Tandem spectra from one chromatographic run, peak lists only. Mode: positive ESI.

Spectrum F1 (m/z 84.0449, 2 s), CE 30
{53.0028, 50}  {55.0552, 161}  {56.0503, 2074}  {57.0345, 68}  {67.0552, 61}  {71.9525, 147}  {84.0447, 10000}

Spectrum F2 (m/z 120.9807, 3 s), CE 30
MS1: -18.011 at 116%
{55.9354, 1311}  {71.0653, 1627}  {84.9604, 10000}  {92.0581, 1094}  {102.9707, 862}  {111.0233, 2659}

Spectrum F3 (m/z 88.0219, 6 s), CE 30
{56.0502, 282}  {60.0451, 265}  {69.0707, 239}  {70.0662, 10000}  {72.9988, 817}

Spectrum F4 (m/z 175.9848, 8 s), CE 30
{86.0069, 259}  {88.0222, 10000}  {89.0257, 284}  {98.9845, 205}  {114.9571, 1700}  {115.9643, 887}  {116.9718, 575}  {117.9801, 1588}  {130.0326, 8364}  {131.0360, 581}  {132.9671, 599}  {143.9590, 267}  {161.0095, 254}  {161.9689, 423}

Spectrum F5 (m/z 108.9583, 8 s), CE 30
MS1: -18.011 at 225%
{53.0394, 4589}  {67.0552, 10000}  {71.9751, 4098}  {80.0503, 8152}  {81.0707, 4658}

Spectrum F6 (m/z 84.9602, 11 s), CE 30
{55.0552, 274}  {56.0503, 10000}  {56.9655, 622}  {67.0552, 445}  {71.9525, 825}  {84.9604, 3502}

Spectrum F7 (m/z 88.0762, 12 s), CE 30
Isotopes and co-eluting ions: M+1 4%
{56.0502, 109}  {58.0659, 59}  {69.0707, 67}  {70.0662, 2488}  {71.0136, 53}  {72.0452, 68}  {72.9988, 226}  {88.0763, 10000}

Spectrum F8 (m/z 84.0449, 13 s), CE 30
{55.0552, 189}  {56.0503, 1985}  {56.9655, 83}  {71.9531, 96}  {84.0454, 10000}

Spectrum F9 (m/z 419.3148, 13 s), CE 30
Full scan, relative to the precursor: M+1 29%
{57.0707, 4893}  {71.0866, 10000}  {72.0672, 206}  {85.1022, 5327}  {86.1054, 246}  {149.0243, 8403}  {150.0273, 440}  {167.0352, 443}

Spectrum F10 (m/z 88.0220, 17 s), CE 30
{56.0502, 414}  {68.0504, 319}  {69.0708, 347}  {70.0657, 10000}  {72.9988, 976}

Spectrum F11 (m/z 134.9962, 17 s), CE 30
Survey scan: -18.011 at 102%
{55.9354, 3377}  {58.9436, 2468}  {72.9379, 2572}  {84.9605, 7373}  {90.9481, 4305}  {91.0552, 6082}  {91.9409, 2671}  {95.0502, 4123}  {107.0491, 10000}

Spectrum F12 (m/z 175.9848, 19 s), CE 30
{88.0222, 10000}  {89.0253, 311}  {114.9571, 851}  {115.9643, 435}  {116.9719, 386}  {117.9801, 802}  {130.0327, 8701}  {131.0359, 573}  {132.9672, 354}  {161.0090, 209}  {161.9689, 316}

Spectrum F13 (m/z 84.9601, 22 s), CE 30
{56.0503, 10000}  {57.0341, 723}  {57.9382, 249}  {67.0552, 635}  {68.0249, 397}  {71.9527, 1264}  {84.9605, 3971}

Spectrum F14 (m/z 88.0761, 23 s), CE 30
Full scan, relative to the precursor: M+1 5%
{56.0502, 103}  {70.0662, 2583}  {72.0452, 54}  {72.9988, 232}  {88.0763, 10000}

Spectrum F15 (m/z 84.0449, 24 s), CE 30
{55.0552, 192}  {56.0503, 1910}  {56.9655, 104}  {71.9525, 104}  {72.0661, 62}  {84.0454, 10000}

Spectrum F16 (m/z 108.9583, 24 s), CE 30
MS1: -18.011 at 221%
{53.0394, 2852}  {67.0552, 9467}  {80.0503, 10000}  {81.0340, 6997}

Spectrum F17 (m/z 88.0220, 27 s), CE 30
{56.0502, 314}  {68.0504, 217}  {69.0707, 330}  {70.0662, 10000}  {72.9987, 831}

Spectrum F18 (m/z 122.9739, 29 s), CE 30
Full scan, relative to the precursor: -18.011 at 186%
{79.0550, 4010}  {80.0503, 8949}  {81.0707, 6324}  {90.9037, 4328}  {95.0492, 10000}  {96.0450, 5556}

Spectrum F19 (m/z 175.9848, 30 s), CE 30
{86.0061, 273}  {88.0222, 10000}  {89.0256, 345}  {114.9572, 1072}  {115.9643, 690}  {116.9731, 462}  {117.9801, 980}  {130.0327, 9282}  {131.0365, 464}  {132.9673, 486}  {161.0096, 324}  {161.9696, 252}

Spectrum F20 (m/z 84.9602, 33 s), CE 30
{56.0503, 10000}  {56.9655, 916}  {67.0552, 313}  {68.0254, 481}  {71.9525, 897}  {84.9605, 3691}

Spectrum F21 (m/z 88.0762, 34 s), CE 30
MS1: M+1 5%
{56.0506, 93}  {58.0659, 54}  {60.0451, 55}  {69.0708, 107}  {70.0662, 2507}  {72.9988, 203}  {88.0763, 10000}

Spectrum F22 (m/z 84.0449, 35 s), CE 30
{55.0552, 246}  {56.0503, 1948}  {56.9660, 77}  {71.9525, 85}  {84.0454, 10000}

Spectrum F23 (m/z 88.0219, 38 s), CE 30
{56.0502, 273}  {58.0659, 229}  {68.0504, 250}  {69.0707, 299}  {70.0657, 10000}  {72.9988, 855}

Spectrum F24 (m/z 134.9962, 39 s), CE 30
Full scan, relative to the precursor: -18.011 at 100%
{55.9354, 4572}  {84.9605, 6829}  {90.0184, 2504}  {90.9481, 3952}  {91.0552, 5529}  {95.0494, 3310}  {107.0499, 10000}

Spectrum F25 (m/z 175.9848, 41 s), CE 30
{86.0069, 246}  {88.0221, 10000}  {89.0256, 386}  {95.0168, 229}  {114.9570, 1409}  {115.9642, 723}  {116.9717, 610}  {117.9800, 1215}  {130.0326, 8589}  {131.0360, 565}  {132.9671, 533}  {143.9590, 282}  {161.0083, 282}  {161.9692, 299}

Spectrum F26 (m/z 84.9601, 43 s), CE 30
{56.0503, 10000}  {56.9655, 1066}  {71.9525, 919}  {74.9889, 265}  {84.9605, 3255}

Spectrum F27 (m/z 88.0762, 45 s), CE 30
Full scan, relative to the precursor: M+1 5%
{56.0502, 92}  {60.0451, 60}  {68.0504, 66}  {69.0707, 79}  {70.0662, 2356}  {72.0452, 62}  {72.9987, 237}  {88.0763, 10000}

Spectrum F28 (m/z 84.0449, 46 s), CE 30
{55.0552, 179}  {56.0503, 1882}  {56.9655, 75}  {71.9525, 129}  {72.0684, 97}  {84.0447, 10000}

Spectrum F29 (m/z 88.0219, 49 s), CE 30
{56.0502, 295}  {60.0451, 223}  {68.0504, 255}  {69.0707, 334}  {70.0662, 10000}  {72.9988, 754}

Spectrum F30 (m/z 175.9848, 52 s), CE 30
{86.0070, 306}  {88.0222, 10000}  {89.0255, 378}  {90.0175, 222}  {95.0168, 223}  {114.9570, 1495}  {115.9642, 809}  {116.9730, 722}  {117.9800, 1145}  {130.0325, 8506}  {131.0359, 595}  {132.9672, 567}  {161.0085, 389}  {161.9706, 356}

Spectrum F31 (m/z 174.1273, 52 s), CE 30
{72.9380, 1533}  {88.0223, 10000}  {90.9482, 858}  {113.9641, 3362}  {116.9668, 859}  {130.0327, 8945}  {130.9817, 720}  {131.9738, 603}  {141.9586, 1703}  {144.9967, 437}  {159.0130, 4534}  {160.0138, 1693}  {161.0095, 507}  {174.1268, 6445}

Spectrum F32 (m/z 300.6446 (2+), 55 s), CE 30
{74.0609, 2474}  {86.0607, 4009}  {98.0608, 1109}  {110.0599, 889}  {158.0814, 1412}  {176.0916, 6216}  {221.1237, 840}  {246.1204, 1187}  {263.1462, 10000}  {264.1495, 858}  {407.1907, 4253}  {408.1924, 715}  {425.2002, 5410}  {426.1998, 930}

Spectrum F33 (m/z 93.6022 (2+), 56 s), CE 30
{55.0551, 269}  {56.0503, 241}  {57.0582, 5205}  {57.5596, 327}  {58.0660, 1895}  {70.0662, 793}  {71.0738, 10000}  {71.5753, 682}  {72.0817, 2874}  {84.0812, 1512}  {85.0891, 1406}  {112.1129, 3049}  {113.1163, 217}

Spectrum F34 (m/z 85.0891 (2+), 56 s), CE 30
{55.0552, 1428}  {56.0503, 3488}  {57.0583, 6862}  {57.5598, 497}  {58.0659, 944}  {67.0552, 222}  {70.0657, 3451}  {70.4376, 333}  {71.0738, 10000}  {71.5755, 648}  {71.9525, 357}  {72.0817, 316}  {83.0862, 274}  {112.1119, 2593}

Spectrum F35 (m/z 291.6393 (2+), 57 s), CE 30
{74.0607, 2070}  {86.0605, 4365}  {98.0606, 1138}  {110.0607, 1004}  {158.0810, 1522}  {176.0912, 5068}  {221.1232, 862}  {246.1201, 1272}  {256.1346, 1193}  {263.1457, 5649}  {365.1696, 985}  {390.1621, 1227}  {407.1904, 10000}  {408.1893, 1597}

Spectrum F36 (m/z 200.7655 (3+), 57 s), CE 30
{74.0606, 1061}  {83.0137, 627}  {85.0287, 927}  {86.0607, 1576}  {98.0607, 693}  {99.0443, 2927}  {101.0238, 1049}  {114.0551, 1050}  {158.0814, 865}  {176.0913, 6650}  {221.1232, 1494}  {246.1205, 1986}  {263.1460, 10000}  {264.1502, 967}

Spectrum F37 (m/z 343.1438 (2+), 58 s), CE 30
{74.0608, 1907}  {86.0607, 2637}  {98.0609, 792}  {110.0600, 726}  {158.0813, 1188}  {176.0915, 4851}  {214.1383, 619}  {246.1207, 614}  {263.1461, 10000}  {264.1497, 689}  {291.1426, 1202}  {321.1540, 847}  {466.2085, 713}  {510.1977, 1316}

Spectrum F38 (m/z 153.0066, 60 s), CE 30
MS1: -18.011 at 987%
{84.9604, 10000}  {87.9938, 393}  {88.9911, 698}  {102.0099, 369}  {102.9707, 928}  {106.0041, 335}  {107.0009, 717}  {116.9861, 881}  {120.0199, 1364}  {121.0164, 2766}  {133.9999, 429}  {134.9955, 1393}  {139.0274, 510}  {153.0059, 651}

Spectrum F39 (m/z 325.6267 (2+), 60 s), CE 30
{74.0609, 4285}  {98.0607, 1615}  {140.0702, 1538}  {176.0916, 4780}  {179.5889, 3279}  {186.0802, 2238}  {195.0859, 1820}  {215.0846, 1344}  {246.1206, 1382}  {263.1462, 10000}  {303.1250, 2222}  {333.1525, 2294}  {371.1518, 5068}  {407.1942, 1790}

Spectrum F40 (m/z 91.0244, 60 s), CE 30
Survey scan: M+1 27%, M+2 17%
{56.9655, 443}  {58.0299, 482}  {58.9986, 787}  {60.0452, 390}  {65.0395, 537}  {70.0662, 1118}  {70.9988, 1138}  {72.0817, 9053}  {72.9379, 1802}  {73.0852, 10000}  {80.9780, 511}  {89.0095, 540}

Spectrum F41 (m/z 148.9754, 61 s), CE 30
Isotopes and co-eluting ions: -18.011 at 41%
{58.6546, 426}  {66.8344, 461}  {71.7993, 657}  {84.9604, 10000}  {85.7254, 454}  {105.9629, 1066}  {115.0741, 532}  {117.2012, 488}  {127.4735, 469}

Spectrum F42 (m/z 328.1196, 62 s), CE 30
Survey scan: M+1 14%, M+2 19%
{98.9844, 3665}  {146.1645, 223}  {174.9931, 386}  {214.1389, 10000}  {214.9171, 341}  {215.1413, 964}  {218.9843, 580}  {232.9279, 993}  {250.9400, 365}  {256.9149, 208}  {300.9087, 334}

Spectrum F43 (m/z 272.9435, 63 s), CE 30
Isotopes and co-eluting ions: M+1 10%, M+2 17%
{90.9777, 10000}  {204.9577, 349}

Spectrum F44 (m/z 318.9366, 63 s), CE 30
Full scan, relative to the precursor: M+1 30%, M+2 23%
{90.9777, 10000}  {120.9873, 342}  {204.9580, 1074}

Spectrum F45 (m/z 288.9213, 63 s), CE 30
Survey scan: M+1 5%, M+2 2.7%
{90.9777, 10000}  {220.9359, 1245}

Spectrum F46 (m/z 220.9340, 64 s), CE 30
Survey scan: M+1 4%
{90.9777, 10000}

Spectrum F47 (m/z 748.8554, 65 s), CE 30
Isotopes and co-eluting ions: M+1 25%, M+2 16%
{90.9769, 4409}  {158.9635, 4670}  {204.9583, 858}  {226.9526, 10000}  {227.9547, 242}  {272.9460, 7231}  {273.9452, 845}  {340.9322, 855}

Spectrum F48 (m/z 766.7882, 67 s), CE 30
{80.9483, 10000}  {82.9456, 3418}  {90.9769, 2411}  {96.9222, 4651}  {98.9191, 1630}  {112.8961, 1666}  {312.8577, 1404}  {408.7946, 1368}  {466.7520, 3274}  {468.7478, 2881}  {524.7022, 1581}  {526.7083, 3662}  {544.7209, 1240}  {612.7403, 2089}

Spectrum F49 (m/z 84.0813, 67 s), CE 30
{55.0552, 536}  {56.0503, 326}  {67.0552, 59}  {82.0654, 143}  {84.0813, 10000}

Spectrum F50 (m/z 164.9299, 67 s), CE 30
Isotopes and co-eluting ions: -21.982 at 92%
{62.9828, 857}  {164.9300, 10000}

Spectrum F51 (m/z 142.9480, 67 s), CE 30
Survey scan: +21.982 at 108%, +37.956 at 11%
{72.4354, 2585}  {87.9369, 1599}  {93.4612, 1681}  {124.9376, 10000}  {142.9487, 6460}

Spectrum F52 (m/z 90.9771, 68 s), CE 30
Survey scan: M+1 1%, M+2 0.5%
{52.4066, 10000}  {69.7055, 9717}  {80.1407, 9946}

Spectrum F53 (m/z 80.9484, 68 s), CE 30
{53.2422, 139}  {68.1773, 139}  {69.8952, 133}  {71.4538, 350}  {79.1965, 140}  {80.9483, 10000}

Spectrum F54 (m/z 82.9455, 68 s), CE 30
{55.2549, 156}  {56.9607, 172}  {71.1551, 284}  {82.9456, 10000}

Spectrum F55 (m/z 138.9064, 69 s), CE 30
{50.4200, 256}  {70.9807, 647}  {80.9483, 10000}  {104.6805, 298}  {117.3976, 296}

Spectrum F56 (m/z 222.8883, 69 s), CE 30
{96.9223, 1687}  {164.9300, 10000}

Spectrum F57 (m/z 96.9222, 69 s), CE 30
{71.3542, 660}  {79.3773, 371}  {96.9222, 10000}

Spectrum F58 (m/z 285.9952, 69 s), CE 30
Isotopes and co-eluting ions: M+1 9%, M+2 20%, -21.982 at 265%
{80.9485, 1310}  {82.9456, 322}  {86.0970, 279}  {90.9769, 384}  {98.9192, 308}  {112.8962, 2646}  {164.9301, 2825}  {168.9640, 10000}  {169.9852, 3325}  {180.9042, 1103}  {190.9456, 360}  {226.9226, 717}  {228.0366, 7300}  {285.9961, 298}

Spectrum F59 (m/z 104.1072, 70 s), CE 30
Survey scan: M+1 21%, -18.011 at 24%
{56.0093, 82}  {58.0659, 112}  {60.0819, 1805}  {63.9562, 89}  {68.9831, 103}  {78.1128, 95}  {89.1203, 103}  {104.1078, 10000}

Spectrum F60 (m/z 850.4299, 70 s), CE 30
{80.9483, 10000}  {82.9456, 3530}  {96.9222, 6895}  {98.9190, 3044}  {112.8962, 4189}  {114.8937, 2380}  {191.0411, 2661}  {254.8213, 2078}  {256.8208, 3416}  {302.8273, 1707}  {360.7884, 1625}  {372.7363, 1492}  {476.7047, 2690}  {478.7042, 1758}

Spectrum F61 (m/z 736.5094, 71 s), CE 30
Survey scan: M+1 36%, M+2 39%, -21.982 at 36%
{80.9483, 10000}  {82.9455, 3999}  {96.9222, 4417}  {98.9200, 1735}  {112.8961, 2815}  {191.0406, 2644}  {196.8656, 1821}  {198.8612, 3325}  {200.8601, 1887}  {254.8225, 2578}  {256.8207, 8208}  {258.8194, 6616}  {260.8139, 1504}  {316.7775, 1830}

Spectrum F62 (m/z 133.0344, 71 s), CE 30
{50.1097, 5684}  {54.4050, 5093}  {74.0246, 10000}  {102.8628, 5171}  {104.0203, 5239}  {115.3145, 6377}  {124.7775, 5986}

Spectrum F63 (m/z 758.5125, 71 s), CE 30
{80.9489, 8511}  {82.9454, 2913}  {96.9221, 10000}  {98.9190, 3621}  {112.8961, 2438}  {191.0404, 3142}  {254.8220, 2073}  {272.7961, 2795}  {302.8280, 4712}  {304.8276, 3489}  {360.7872, 2411}  {362.7843, 3281}  {420.7455, 2294}  {478.7020, 2654}

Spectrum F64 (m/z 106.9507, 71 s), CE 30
{60.0452, 10000}  {70.0663, 6105}  {88.0763, 9003}

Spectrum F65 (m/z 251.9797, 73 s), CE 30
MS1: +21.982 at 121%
{72.0813, 2174}  {80.9484, 271}  {84.0814, 327}  {102.0554, 309}  {134.0191, 964}  {191.0407, 9302}  {192.0237, 1525}  {198.1133, 842}  {214.0056, 10000}  {215.0099, 1277}  {215.1386, 681}  {216.1231, 1158}  {233.1511, 425}  {234.0990, 1759}

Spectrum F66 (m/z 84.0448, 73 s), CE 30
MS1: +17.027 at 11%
{55.0552, 95}  {56.0503, 3503}  {57.0345, 184}  {69.9973, 195}  {84.0454, 10000}

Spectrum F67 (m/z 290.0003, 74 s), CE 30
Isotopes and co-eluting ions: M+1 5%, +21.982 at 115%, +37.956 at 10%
{62.9827, 487}  {124.9376, 555}  {142.9486, 7441}  {164.0295, 656}  {164.9297, 295}  {169.9852, 3604}  {174.0135, 1193}  {174.9973, 621}  {191.0407, 3977}  {192.0238, 10000}  {193.0276, 276}  {229.9789, 288}

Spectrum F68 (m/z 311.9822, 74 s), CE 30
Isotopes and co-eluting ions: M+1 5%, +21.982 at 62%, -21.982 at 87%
{80.9488, 269}  {164.9300, 10000}  {191.0407, 1631}  {192.0237, 751}  {214.0056, 1909}

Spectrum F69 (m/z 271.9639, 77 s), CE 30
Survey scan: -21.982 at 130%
{96.9224, 412}  {104.9930, 299}  {156.0260, 281}  {164.9299, 743}  {214.0056, 10000}  {215.0102, 228}  {271.9651, 439}

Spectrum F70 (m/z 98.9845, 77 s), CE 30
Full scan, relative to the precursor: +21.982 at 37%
{80.9746, 316}  {98.9845, 10000}

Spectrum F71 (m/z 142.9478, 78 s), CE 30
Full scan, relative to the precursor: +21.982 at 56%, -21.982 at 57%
{50.1653, 1587}  {58.6077, 1343}  {66.1112, 1567}  {71.7653, 2617}  {99.3686, 1650}  {119.7375, 1431}  {124.9377, 10000}

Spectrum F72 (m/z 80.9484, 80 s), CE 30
{53.0394, 248}  {65.9946, 217}  {79.0550, 284}  {80.9483, 10000}

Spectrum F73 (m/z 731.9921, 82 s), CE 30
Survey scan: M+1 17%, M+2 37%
{266.8768, 4521}  {308.8901, 1359}  {338.8981, 2129}  {358.9277, 1643}  {368.0099, 3396}  {380.9075, 2095}  {449.9282, 2150}  {469.9613, 1616}  {470.9581, 2240}  {492.9377, 10000}  {541.9818, 1510}  {562.0132, 1511}  {631.0310, 3547}  {696.0193, 3210}

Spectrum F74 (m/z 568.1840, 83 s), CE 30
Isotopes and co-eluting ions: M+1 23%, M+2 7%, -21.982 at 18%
{180.9036, 88}  {250.0931, 96}  {318.8564, 140}  {336.8596, 61}  {347.0969, 126}  {365.1075, 61}  {406.1301, 98}  {467.1336, 112}  {550.1745, 283}  {568.1812, 10000}

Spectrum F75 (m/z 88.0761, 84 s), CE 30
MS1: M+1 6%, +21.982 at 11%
{56.0502, 118}  {58.0659, 62}  {58.9960, 179}  {60.0451, 90}  {61.0116, 96}  {68.0504, 69}  {69.0707, 97}  {70.0663, 2488}  {71.0136, 64}  {72.0817, 101}  {72.9988, 278}  {88.0763, 10000}

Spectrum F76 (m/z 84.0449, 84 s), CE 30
{55.0552, 80}  {56.0503, 2000}  {57.0346, 214}  {84.0454, 10000}

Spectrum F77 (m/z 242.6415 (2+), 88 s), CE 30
{84.0812, 2129}  {88.0402, 9180}  {116.0342, 1443}  {134.0455, 5098}  {153.6126, 4583}  {185.1284, 7383}  {197.6434, 2261}  {234.1284, 2327}  {240.1697, 3713}  {242.6421, 10000}  {306.2157, 3457}  {334.2142, 2527}  {351.2384, 3992}  {369.2466, 4243}

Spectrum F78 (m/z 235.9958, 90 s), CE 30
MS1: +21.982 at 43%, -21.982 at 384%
{62.9827, 1525}  {74.0065, 2035}  {78.9597, 2686}  {90.9769, 481}  {126.0227, 625}  {136.0366, 776}  {146.0186, 1853}  {148.9646, 4036}  {158.0192, 10000}  {158.9636, 652}  {179.1062, 522}  {192.0061, 3147}  {200.9745, 941}  {235.9960, 1549}

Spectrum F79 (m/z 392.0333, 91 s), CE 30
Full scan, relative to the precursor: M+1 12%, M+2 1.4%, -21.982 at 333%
{124.9376, 10000}  {142.9486, 734}  {256.9808, 576}  {290.0853, 2039}  {374.0232, 2715}  {375.0260, 235}  {392.0334, 2047}

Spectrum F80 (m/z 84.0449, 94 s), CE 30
{55.0552, 96}  {56.0503, 2173}  {57.0346, 109}  {84.0454, 10000}

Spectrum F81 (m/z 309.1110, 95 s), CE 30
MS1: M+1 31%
{70.0918, 1005}  {72.0818, 3003}  {76.0225, 10000}  {84.0453, 2072}  {116.0165, 984}  {118.0870, 4329}  {130.0495, 3447}  {144.0114, 1920}  {162.0217, 7686}  {163.0240, 1023}  {179.0489, 5151}  {233.0593, 1957}  {267.8855, 1376}  {273.1089, 1108}

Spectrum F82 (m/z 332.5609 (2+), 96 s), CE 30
{97.0291, 1365}  {123.0557, 10000}  {124.0588, 535}  {136.0623, 7695}  {137.0669, 307}  {232.0834, 474}  {348.0687, 1136}  {428.0403, 594}

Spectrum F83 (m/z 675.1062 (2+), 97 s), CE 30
{97.0291, 1146}  {136.0624, 10000}  {200.9330, 3083}  {216.9875, 853}  {232.0838, 2954}  {250.0935, 3750}  {296.9527, 4702}  {314.9620, 2544}  {348.0692, 1583}  {428.0412, 9673}  {450.0191, 9419}  {451.0258, 959}  {524.0578, 1428}  {564.0555, 987}

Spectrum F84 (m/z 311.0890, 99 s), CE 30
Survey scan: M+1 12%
{76.0223, 4070}  {78.0179, 10000}  {84.0453, 2607}  {118.0129, 1157}  {130.0496, 2825}  {146.0070, 1677}  {162.0222, 1627}  {163.0246, 828}  {164.0173, 8008}  {165.0204, 909}  {179.0476, 946}  {181.0423, 4919}  {182.0476, 652}  {235.0529, 1998}

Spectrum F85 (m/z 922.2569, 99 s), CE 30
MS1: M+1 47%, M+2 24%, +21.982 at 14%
{76.0223, 717}  {130.0496, 208}  {162.0218, 1445}  {179.0493, 7920}  {180.0516, 246}  {233.0595, 2131}  {245.0586, 233}  {290.0805, 210}  {291.0621, 236}  {308.0896, 10000}  {309.0923, 745}

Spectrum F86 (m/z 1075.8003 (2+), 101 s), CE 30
{162.0218, 1090}  {179.0492, 3604}  {233.0594, 1053}  {308.0894, 10000}  {309.0919, 1113}  {310.0880, 342}

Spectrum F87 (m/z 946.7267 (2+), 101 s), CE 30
{136.0612, 4065}  {162.0221, 2812}  {179.0496, 8535}  {232.0840, 2407}  {233.0596, 2281}  {308.0890, 10000}  {330.0741, 7988}  {331.0775, 2444}  {332.0685, 3477}  {428.0398, 8340}  {524.0557, 6616}  {525.0578, 1396}  {542.0741, 4277}  {664.1189, 1211}

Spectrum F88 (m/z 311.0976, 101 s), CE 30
{76.0223, 4026}  {78.0179, 10000}  {84.0453, 2477}  {118.0129, 1073}  {130.0497, 2883}  {146.0071, 1768}  {162.0222, 1677}  {163.0247, 779}  {164.0173, 8154}  {165.0201, 861}  {179.0476, 992}  {181.0423, 5146}  {235.0528, 1982}  {247.0534, 668}

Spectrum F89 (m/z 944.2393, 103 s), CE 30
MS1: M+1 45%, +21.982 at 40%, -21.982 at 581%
{179.0494, 232}  {201.0305, 432}  {308.0894, 204}  {312.0613, 217}  {330.0750, 10000}  {331.0726, 636}  {352.0597, 388}

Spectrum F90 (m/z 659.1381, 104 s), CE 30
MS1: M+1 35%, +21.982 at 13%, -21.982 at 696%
{136.0624, 700}  {223.0128, 2729}  {301.0413, 547}  {330.0744, 650}  {334.0473, 496}  {335.0271, 1238}  {352.0574, 10000}  {353.0564, 599}

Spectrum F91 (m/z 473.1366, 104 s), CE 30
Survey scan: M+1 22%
{60.0227, 357}  {76.0224, 2416}  {162.0217, 3657}  {179.0490, 10000}  {180.0511, 455}  {182.2340, 370}  {184.0747, 389}  {233.0591, 2925}  {245.0583, 385}  {291.0673, 406}  {295.0067, 356}  {308.0881, 2515}  {373.2765, 380}  {375.0337, 374}

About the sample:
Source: Homo sapiens
Acquired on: Agilent 6545 QTOF
Preparation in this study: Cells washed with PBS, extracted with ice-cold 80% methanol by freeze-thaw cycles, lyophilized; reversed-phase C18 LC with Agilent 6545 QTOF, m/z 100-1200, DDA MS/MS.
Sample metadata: genotype: KDM2B knockdown (shKDM2B); extract: 80% methanol; strain: MDA-MB-231; material: breast cancer cells; chromatography: Reversed phase; Agilent InfityLab Poroshell 120 SB-C18 (100 x 2.1mm, 2.7um)
Project: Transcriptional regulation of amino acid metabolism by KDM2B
